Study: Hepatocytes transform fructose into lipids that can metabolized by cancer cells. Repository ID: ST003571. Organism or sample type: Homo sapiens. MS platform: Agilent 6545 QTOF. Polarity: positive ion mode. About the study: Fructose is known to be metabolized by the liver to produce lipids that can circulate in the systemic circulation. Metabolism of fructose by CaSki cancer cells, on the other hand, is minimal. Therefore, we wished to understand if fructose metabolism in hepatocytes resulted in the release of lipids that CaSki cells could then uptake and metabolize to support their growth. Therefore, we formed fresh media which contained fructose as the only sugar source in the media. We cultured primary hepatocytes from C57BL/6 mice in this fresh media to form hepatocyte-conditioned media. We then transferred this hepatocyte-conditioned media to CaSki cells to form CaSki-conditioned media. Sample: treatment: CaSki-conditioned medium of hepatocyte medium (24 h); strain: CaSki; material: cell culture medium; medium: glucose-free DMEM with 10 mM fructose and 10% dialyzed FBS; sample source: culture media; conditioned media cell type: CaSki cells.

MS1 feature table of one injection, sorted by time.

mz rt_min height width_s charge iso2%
365.2 1.32 3.6e2 3 - -
305.1 1.33 5.9e2 4 - -
225.2 1.33 5.9e2 5 - -
180.1 1.33 5.7e2 4 - -
303.2 1.33 5.0e2 4 - -
208.1 1.33 3.4e2 3 - -
210.1 1.33 3.2e2 4 - -
672.4 1.33 3.0e2 4 - -
267.1 1.34 4.3e2 11 - -
201.1 1.34 4.2e2 2 - -
241.2 1.34 3.8e2 4 - -
198.1 1.34 3.3e2 2 - -
199.1 1.34 3.2e2 4 - -
238.2 1.34 3.1e2 5 - -
240.2 1.34 2.8e2 4 - -
242.1 1.35 6.2e2 2 - -
210.2 1.35 5.6e2 6 - -
196.1 1.35 5.5e2 5 - -
155.1 1.35 5.4e2 7 - -
164.1 1.35 5.1e2 2 - -
301.2 1.35 4.7e2 8 - -
189.1 1.35 3.9e2 4 - -
760.5 1.35 3.8e2 27 - -
184.1 1.35 3.7e2 2 - -
178.1 1.35 3.4e2 5 - -
236.1 1.35 3.0e2 3 - -
237.1 1.35 2.9e2 4 - -
187.1 1.35 2.5e2 2 - -
181.1 1.36 5.8e2 7 - -
179.1 1.36 5.7e2 4 - -
171.1 1.36 5.2e2 5 - -
163.1 1.36 5.1e2 5 - -
156.1 1.36 4.8e2 4 - -
208.1 1.36 4.8e2 5 - -
446.3 1.36 4.6e2 4 - -
160.1 1.36 4.5e2 5 - -
534.3 1.36 4.4e2 6 - -
209.1 1.36 4.4e2 2 - -
169.1 1.36 3.8e2 3 - -
196.1 1.36 3.8e2 5 - -
216.2 1.36 3.6e2 3 - -
212.1 1.36 3.2e2 2 - -
652.4 1.36 6.4e2 6 - -
550.3 1.36 5.1e2 5 - -
157.1 1.36 4.6e2 4 - -
182.1 1.36 4.6e2 6 - -
188.1 1.36 4.5e2 4 - -
199.2 1.36 4.4e2 2 - -
197.1 1.36 4.4e2 7 - -
172.1 1.36 3.6e2 3 - -
201.2 1.36 2.9e2 2 - -
407.2 1.37 6.3e2 5 - -
421.1 1.37 5.2e2 3 - -
451.2 1.38 5.9e2 5 - -
205.1 1.38 5.9e2 6 - -
341.2 1.38 5.0e2 9 - -
348.1 1.38 4.9e2 2 - -
220.1 1.38 4.1e2 3 - -
207.1 1.38 4.1e2 10 - -
594.4 1.38 3.5e2 6 - -
578.3 1.38 3.3e2 4 - -
206.2 1.38 2.8e2 6 - -
613.3 1.39 6.0e2 4 - -
181.2 1.39 5.0e2 3 - -
165.1 1.39 4.7e2 6 - -
362.2 1.39 4.6e2 4 - -
804.5 1.39 4.2e2 42 - -
198.2 1.39 2.8e2 3 - -
467.2 1.40 6.3e2 4 - -
459.3 1.40 6.2e2 7 - -
191.0 1.40 5.8e2 5 - -
555.3 1.40 5.0e2 3 - -
174.1 1.40 4.4e2 8 - -
511.3 1.40 3.7e2 3 - -
696.4 1.40 3.6e2 5 - -
653.4 1.40 3.2e2 3 - -
406.2 1.40 2.7e2 2 - -
526.3 1.40 6.0e2 4 - -
506.3 1.40 5.2e2 6 - -
462.3 1.40 5.2e2 7 - -
225.2 1.40 4.9e2 5 - -
495.2 1.40 4.1e2 5 - -
609.4 1.40 4.0e2 7 - -
168.1 1.41 5.2e2 7 - -
422.1 1.41 3.5e2 3 - -
184.2 1.41 3.2e2 4 - -
179.1 1.41 2.6e2 5 - -
425.2 1.42 6.2e2 6 - -
430.9 1.42 6.1e2 3 - -
565.4 1.42 6.1e2 9 - -
315.3 1.42 6.0e2 8 - -
418.3 1.42 5.0e2 8 - -
848.5 1.42 3.5e2 20 - -
634.9 1.42 3.5e2 2 - -
374.2 1.43 5.0e2 9 - -
165.1 1.43 4.2e2 3 - -
340.2 1.43 2.9e2 5 - -
159.1 1.43 2.7e2 2 - -
247.1 1.44 5.2e2 6 - -
211.1 1.44 4.3e2 2 - -
497.2 1.44 4.1e2 3 - -
446.3 1.44 4.0e2 2 - -
416.3 1.45 4.8e2 6 - -
185.1 1.45 4.7e2 4 - -
304.1 1.45 2.9e2 3 - -
236.2 1.45 3.9e2 10 - -
333.2 1.45 3.1e2 4 - -
275.1 1.46 5.8e2 5 - -
402.3 1.46 5.6e2 5 - -
303.1 1.46 4.3e2 4 - -
230.2 1.46 4.2e2 4 - -
151.1 1.46 4.0e2 12 - -
231.1 1.47 5.0e2 2 - -
446.3 1.47 4.7e2 5 - -
233.2 1.47 4.2e2 6 - -
314.2 1.48 4.3e2 5 - -
297.2 1.49 6.0e2 6 - -
280.9 1.51 3.5e2 7 - -
193.1 1.52 5.5e2 9 - -
249.2 1.52 2.8e2 3 - -
462.8 1.53 5.5e2 12 - -
294.2 1.53 3.5e2 4 - -
504.3 1.54 3.5e2 3 - -
456.8 1.54 3.4e2 7 - -
175.1 1.54 2.9e2 5 - -
300.7 1.55 6.3e2 3 - -
1051.7 1.55 4.9e2 3 - -
351.9 1.55 4.6e2 4 - -
434.9 1.55 3.4e2 5 - -
356.2 1.55 4.7e2 5 - -
660.7 1.55 4.1e2 7 - -
202.2 1.55 2.9e2 3 - -
287.1 1.56 6.2e2 6 - -
576.4 1.56 4.7e2 5 - -
836.8 1.57 3.4e2 5 - -
166.1 1.58 5.6e2 8 - -
389.1 1.58 4.6e2 5 - -
238.1 1.59 4.0e2 3 - -
320.2 1.59 3.4e2 4 - -
632.8 1.59 3.1e2 5 - -
184.2 1.60 5.8e2 8 - -
197.1 1.60 5.7e2 4 - -
670.4 1.60 5.3e2 3 - -
150.1 1.60 4.3e2 4 - -
192.2 1.60 3.7e2 4 - -
521.3 1.60 3.2e2 4 - -
345.2 1.60 5.9e2 5 - -
990.7 1.60 4.7e2 18 - -
220.0 1.60 4.2e2 4 - -
716.4 1.60 3.1e2 5 - -
203.1 1.61 4.3e2 4 - -
237.1 1.61 4.0e2 4 - -
232.1 1.61 2.8e2 3 - -
208.1 1.62 6.3e2 4 - -
638.8 1.62 5.3e2 15 - -
274.2 1.62 4.4e2 4 - -
454.2 1.62 4.1e2 3 - -
572.4 1.62 2.5e2 6 - -
236.9 1.63 4.0e2 5 - -
814.8 1.64 4.5e2 17 - -
570.3 1.64 2.9e2 3 - -
672.4 1.64 2.8e2 3 - -
1166.7 1.64 2.6e2 2 - -
610.8 1.65 4.0e2 9 - -
668.0 1.66 6.1e2 17 - -
251.2 1.66 5.7e2 8 - -
251.1 1.67 4.9e2 7 - -
804.5 1.67 4.1e2 63 - -
1012.7 1.67 3.5e2 5 - -
892.5 1.67 3.0e2 2 - -
565.4 1.68 2.6e2 3 - -
211.1 1.69 6.3e2 8 - -
222.1 1.69 4.2e2 8 - -
668.5 1.70 4.6e2 15 - -
446.3 1.70 2.8e2 5 - -
403.2 1.70 3.9e2 12 - -
434.9 1.70 2.9e2 7 - -
195.2 1.70 2.8e2 3 - -
398.3 1.71 3.5e2 4 - -
786.8 1.73 3.4e2 3 - -
181.2 1.74 3.4e2 13 - -
208.2 1.75 4.7e2 5 - -
1342.7 1.75 3.3e2 3 - -
764.8 1.75 2.7e2 5 - -
244.2 1.76 5.0e2 5 - -
293.2 1.76 3.7e2 5 - -
1166.7 1.76 3.3e2 11 - -
449.1 1.77 5.8e2 5 - -
214.9 1.77 3.3e2 3 - -
584.4 1.78 6.1e2 10 - -
315.2 1.78 4.6e2 4 - -
227.2 1.79 4.4e2 7 - -
209.2 1.79 4.2e2 9 - -
466.2 1.79 4.1e2 7 - -
538.3 1.81 3.1e2 4 - -
389.6 1.82 4.9e2 7 - -
892.5 1.82 3.1e2 7 - -
456.3 1.84 5.6e2 5 - -
240.2 1.86 4.0e2 4 - -
175.1 1.87 5.4e2 10 - -
447.3 1.88 4.7e2 10 - -
714.4 1.88 3.4e2 4 - -
412.9 1.88 3.1e2 6 - -
211.2 1.89 5.9e2 10 - -
279.2 1.89 4.0e2 4 - -
373.2 1.89 5.9e2 6 - -
572.4 1.89 2.5e2 3 - -
398.3 1.90 5.1e2 7 - -
193.2 1.92 5.7e2 4 - -
506.2 1.92 4.2e2 6 - -
504.3 1.93 3.1e2 8 - -
576.3 1.94 2.9e2 3 - -
848.5 1.94 4.1e2 28 - -
189.1 1.95 4.8e2 7 - -
219.1 1.95 4.7e2 5 - -
514.4 1.95 4.0e2 5 - -
231.1 1.95 4.0e2 5 - -
177.1 1.96 4.4e2 4 - -
462.3 1.96 3.4e2 3 - -
445.2 1.97 5.7e2 8 - -
508.2 1.97 5.5e2 6 - -
622.4 1.97 3.9e2 4 - -
527.3 1.97 3.8e2 4 - -
716.4 1.97 2.4e2 2 - -
518.3 1.98 5.5e2 9 - -
588.8 1.98 3.5e2 8 - -
418.2 1.99 5.8e2 8 - -
279.1 1.99 4.2e2 4 - -
533.3 1.99 4.1e2 5 - -
163.1 1.99 5.2e2 3 - -
157.1 1.99 4.9e2 6 - -
264.1 2.00 5.1e2 5 - -
219.2 2.00 5.0e2 3 - -
1342.7 2.01 2.6e2 12 - -
491.3 2.02 4.8e2 12 - -
1518.6 2.03 3.1e2 10 - -
535.3 2.04 4.5e2 7 - -
214.9 2.04 3.7e2 5 - -
390.9 2.04 4.2e2 12 - -
760.5 2.04 3.9e2 31 - -
456.3 2.05 5.7e2 7 - -
445.6 2.05 4.9e2 6 - -
254.2 2.05 4.0e2 5 - -
309.1 2.06 5.2e2 7 - -
303.2 2.07 3.7e2 3 - -
253.2 2.08 4.9e2 7 - -
469.3 2.09 3.9e2 7 - -
513.3 2.09 3.8e2 5 - -
412.9 2.10 3.1e2 9 - -
920.6 2.10 2.9e2 4 - -
247.2 2.12 4.6e2 5 - -
876.5 2.12 3.4e2 7 - -
832.5 2.13 5.3e2 11 - -
275.3 2.13 3.5e2 5 - -
572.4 2.13 3.3e2 6 - -
444.3 2.13 2.7e2 4 - -
357.2 2.13 3.9e2 5 - -
1254.7 2.13 3.1e2 12 - -
214.9 2.15 3.0e2 4 - -
1496.6 2.16 4.7e2 157 - -
892.5 2.16 2.4e2 6 - -
656.4 2.18 5.7e2 10 - -
514.4 2.20 5.0e2 9 - -
716.4 2.20 3.6e2 15 - -
269.2 2.21 5.3e2 7 - -
745.5 2.22 4.6e2 5 - -
588.8 2.24 4.2e2 8 - -
1342.7 2.24 2.8e2 9 - -
612.4 2.25 3.8e2 10 - -
412.9 2.25 2.9e2 9 - -
415.2 2.27 5.5e2 7 - -
559.4 2.27 5.4e2 8 - -
487.4 2.27 3.2e2 7 - -
237.1 2.27 2.6e2 3 - -
725.0 2.28 6.4e2 21 - -
502.3 2.28 6.0e2 7 - -
483.6 2.28 4.4e2 19 - -
440.4 2.29 3.2e2 5 - -
568.3 2.30 3.6e2 5 - -
760.5 2.31 3.7e2 27 - -
515.4 2.31 3.0e2 5 - -
1672.6 2.31 2.8e2 6 - -
445.6 2.32 4.4e2 13 - -
588.8 2.33 3.7e2 13 - -
880.8 2.33 2.6e2 9 - -
610.8 2.33 2.6e2 3 - -
499.3 2.34 5.1e2 8 - -
996.6 2.34 2.7e2 6 - -
484.0 2.36 4.8e2 15 - -
848.5 2.36 4.2e2 27 - -
725.5 2.37 4.7e2 16 - -
267.2 2.37 3.4e2 5 - -
254.3 2.38 5.1e2 4 - -
295.2 2.38 4.0e2 7 - -
1254.7 2.38 2.8e2 9 - -
230.2 2.40 3.1e2 3 - -
214.9 2.41 3.2e2 10 - -
463.2 2.43 4.2e2 3 - -
528.4 2.43 2.8e2 11 - -
617.5 2.45 3.8e2 8 - -
880.8 2.45 3.5e2 4 - -
572.4 2.45 3.1e2 10 - -
431.2 2.47 6.3e2 7 - -
1166.7 2.47 2.6e2 6 - -
369.2 2.47 6.0e2 8 - -
390.9 2.47 4.3e2 14 - -
331.1 2.48 5.3e2 7 - -
1474.7 2.48 4.3e2 47 - -
455.4 2.48 4.1e2 7 - -
1452.7 2.50 3.3e2 23 - -
386.2 2.50 3.0e2 3 - -
1518.6 2.50 2.9e2 5 - -
786.5 2.50 2.8e2 3 - -
441.4 2.50 2.4e2 3 - -
295.2 2.51 3.5e2 3 - -
393.8 2.52 5.1e2 11 - -
297.2 2.54 6.2e2 11 - -
251.2 2.54 5.3e2 3 - -
764.8 2.55 2.5e2 3 - -
704.9 2.57 6.3e2 29 - -
251.1 2.57 4.3e2 7 - -
251.2 2.58 4.6e2 5 - -
186.2 2.58 3.8e2 4 - -
295.2 2.59 6.2e2 13 - -
1078.8 2.60 5.8e2 100 - -
323.1 2.60 3.8e2 5 - -
334.3 2.60 3.7e2 7 - -
1342.7 2.60 2.6e2 3 - -
382.3 2.62 3.9e2 7 - -
880.8 2.63 3.6e2 6 - -
1254.7 2.63 3.1e2 3 - -
231.2 2.64 4.3e2 6 - -
515.4 2.65 4.5e2 13 - -
230.2 2.67 4.5e2 12 - -
214.9 2.70 3.0e2 7 - -
674.5 2.71 5.4e2 11 - -
1254.7 2.73 3.1e2 3 - -
600.4 2.74 4.7e2 9 - -
588.8 2.75 4.0e2 18 - -
386.2 2.77 3.7e2 5 - -
219.1 2.78 3.4e2 13 - -
786.8 2.78 2.9e2 5 - -
299.2 2.78 2.7e2 5 - -
281.2 2.79 5.8e2 6 - -
313.1 2.80 4.6e2 8 - -
410.2 2.81 3.6e2 5 - -
880.8 2.81 3.0e2 7 - -
251.1 2.82 5.6e2 8 - -
1320.7 2.84 5.7e2 120 - -
528.4 2.86 2.9e2 6 - -
302.3 2.86 5.6e2 8 - -
764.8 2.89 3.0e2 13 - -
278.2 2.90 4.4e2 7 - -
606.3 2.92 4.5e2 8 - -
572.4 2.92 2.9e2 6 - -
242.9 2.93 3.9e2 30 - -
1452.7 2.94 3.7e2 20 - -
214.9 2.94 3.4e2 3 - -
1342.7 2.95 3.0e2 9 - -
1166.7 2.95 2.8e2 6 - -
592.3 2.96 5.4e2 8 - -
609.9 2.96 3.6e2 7 - -
412.9 2.96 4.4e2 64 - -
631.4 2.97 4.6e2 6 - -
587.9 2.98 4.8e2 11 - -
277.2 2.98 4.3e2 16 - -
256.3 2.99 3.5e2 4 - -
880.8 2.99 3.4e2 9 - -
214.9 3.00 4.0e2 3 - -
489.4 3.00 2.7e2 7 - -
529.4 3.03 4.3e2 15 - -
587.4 3.05 5.9e2 12 - -
258.3 3.05 3.7e2 9 - -
565.4 3.06 5.7e2 13 - -
1254.7 3.06 4.2e2 7 - -
732.5 3.06 3.8e2 9 - -
1474.7 3.07 4.4e2 102 - -
565.9 3.07 4.2e2 10 - -
603.4 3.07 4.0e2 4 - -
581.4 3.09 3.8e2 7 - -
716.4 3.09 3.3e2 10 - -
245.2 3.10 6.0e2 5 - -
486.3 3.10 4.6e2 7 - -
1024.6 3.10 3.7e2 11 - -
658.5 3.10 4.6e2 6 - -
528.4 3.11 3.6e2 9 - -
1068.6 3.11 2.8e2 4 - -
559.4 3.12 4.8e2 9 - -
521.8 3.13 5.0e2 6 - -
500.3 3.13 4.7e2 5 - -
399.2 3.13 3.6e2 7 - -
1276.7 3.14 5.6e2 126 - -
543.8 3.14 4.3e2 12 - -
371.3 3.14 3.8e2 5 - -
981.6 3.14 3.5e2 2 - -
521.3 3.15 5.7e2 14 - -
640.4 3.15 5.6e2 9 - -
566.8 3.15 3.1e2 21 - -
537.4 3.15 5.6e2 11 - -
1518.6 3.15 2.2e2 3 - -
